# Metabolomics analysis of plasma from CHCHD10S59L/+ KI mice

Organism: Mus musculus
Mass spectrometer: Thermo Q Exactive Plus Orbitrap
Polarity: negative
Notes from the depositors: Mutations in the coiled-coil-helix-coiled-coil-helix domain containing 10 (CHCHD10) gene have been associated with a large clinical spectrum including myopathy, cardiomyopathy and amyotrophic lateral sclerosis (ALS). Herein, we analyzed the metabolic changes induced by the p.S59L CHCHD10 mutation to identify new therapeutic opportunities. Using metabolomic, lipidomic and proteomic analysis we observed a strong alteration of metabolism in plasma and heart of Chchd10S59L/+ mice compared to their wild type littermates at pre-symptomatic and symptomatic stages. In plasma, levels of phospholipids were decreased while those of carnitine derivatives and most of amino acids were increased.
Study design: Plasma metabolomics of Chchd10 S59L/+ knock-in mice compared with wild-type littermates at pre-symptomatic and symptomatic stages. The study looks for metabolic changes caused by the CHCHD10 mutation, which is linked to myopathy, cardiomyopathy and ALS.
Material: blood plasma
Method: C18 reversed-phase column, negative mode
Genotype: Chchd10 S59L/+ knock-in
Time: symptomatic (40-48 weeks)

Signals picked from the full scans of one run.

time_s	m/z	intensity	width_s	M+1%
646	475.230	2.3e5	3	35
646	453.248	2.2e5	2	-
646	370.223	1.5e5	11	-
646	326.234	1.7e5	3	-
646	292.087	1.6e5	8	-
646	373.086	8.3e5	4	19
647	299.082	8.4e5	3	-
647	117.918	6.3e5	3	-
647	271.156	3.4e5	5	-
647	378.190	1.9e5	4	-
647	311.177	4.4e5	3	26
647	118.926	3.3e5	4	-
647	145.050	6.1e5	12	-
647	301.156	2.4e5	3	-
648	221.082	2.6e5	4	-
648	362.173	2.6e5	3	-
648	245.140	2.9e5	8	-
648	323.050	1.9e5	8	-
649	371.256	3.4e5	4	23
649	323.040	3.2e5	9	-
649	117.918	6.7e5	4	-
650	287.151	7.5e5	4	-
650	333.136	5.4e5	55	-
650	313.166	5.0e5	4	15
650	188.951	3.7e5	6	-
650	343.026	1.7e5	7	-
650	309.133	2.1e5	3	-
650	214.087	3.2e5	3	16
650	385.224	2.9e5	11	-
650	457.020	1.7e5	7	-
650	144.961	1.6e5	6	-
650	389.032	7.3e5	8	21
650	118.926	3.2e5	3	-
651	361.203	9.9e5	4	25
651	256.192	5.6e5	4	20
651	256.939	2.6e5	6	-
651	329.177	3.1e5	3	16
651	417.214	2.6e5	6	26
651	258.936	1.6e5	5	-
651	190.948	2.3e5	5	-
651	429.190	1.6e5	4	-
652	339.182	1.5e5	5	-
652	285.182	2.5e5	3	19
652	248.091	1.6e5	3	-
653	267.122	2.6e5	4	-
653	200.137	2.1e5	4	-
653	299.149	1.5e5	5	-
653	331.177	1.6e5	4	-
653	180.102	6.2e5	4	10
654	201.149	7.6e5	3	-
654	349.003	2.6e5	9	19
654	259.155	2.2e5	7	-
654	118.926	3.5e5	2	-
654	470.204	2.0e5	6	-
655	303.182	1.6e5	3	-
655	193.087	3.9e5	4	-
655	373.227	3.2e5	6	18
655	183.138	3.0e5	3	-
655	323.112	1.8e5	3	-
655	317.099	1.6e5	3	-
655	337.250	1.6e5	5	-
655	146.960	5.9e5	9	-
655	249.111	5.9e5	3	-
655	469.202	5.1e5	6	-
656	243.124	4.7e5	3	18
656	319.153	4.2e5	4	-
656	117.918	7.1e5	8	-
656	241.108	1.9e5	6	-
657	313.120	7.0e5	4	-
657	177.091	4.7e5	3	12
657	118.926	4.3e5	3	-
657	540.366	2.0e5	4	-
657	229.018	1.8e5	8	-
657	335.102	1.5e5	5	-
657	342.102	5.5e5	3	19
657	213.113	5.0e5	3	16
657	446.139	6.6e5	3	18
657	228.160	5.0e5	4	19
657	300.135	4.7e5	3	16
657	507.342	3.1e5	2	39
657	195.102	3.0e5	3	-
657	225.150	3.0e5	3	-
657	326.129	2.8e5	3	-
657	514.127	2.3e5	4	30
657	371.105	2.1e5	3	-
657	278.153	1.9e5	3	-
657	332.146	1.8e5	3	-
657	264.159	7.0e5	3	-
657	372.135	5.3e5	3	26
657	440.122	3.6e5	4	29
658	508.110	2.0e5	4	-
658	304.175	1.6e5	3	-
658	267.144	3.2e5	53	-
658	287.151	9.0e5	4	19
658	118.926	3.4e5	2	-
658	309.133	3.0e5	3	-
658	370.233	1.8e5	18	-
659	369.229	7.8e5	22	-
659	145.050	5.8e5	9	-
659	319.167	2.4e5	5	-
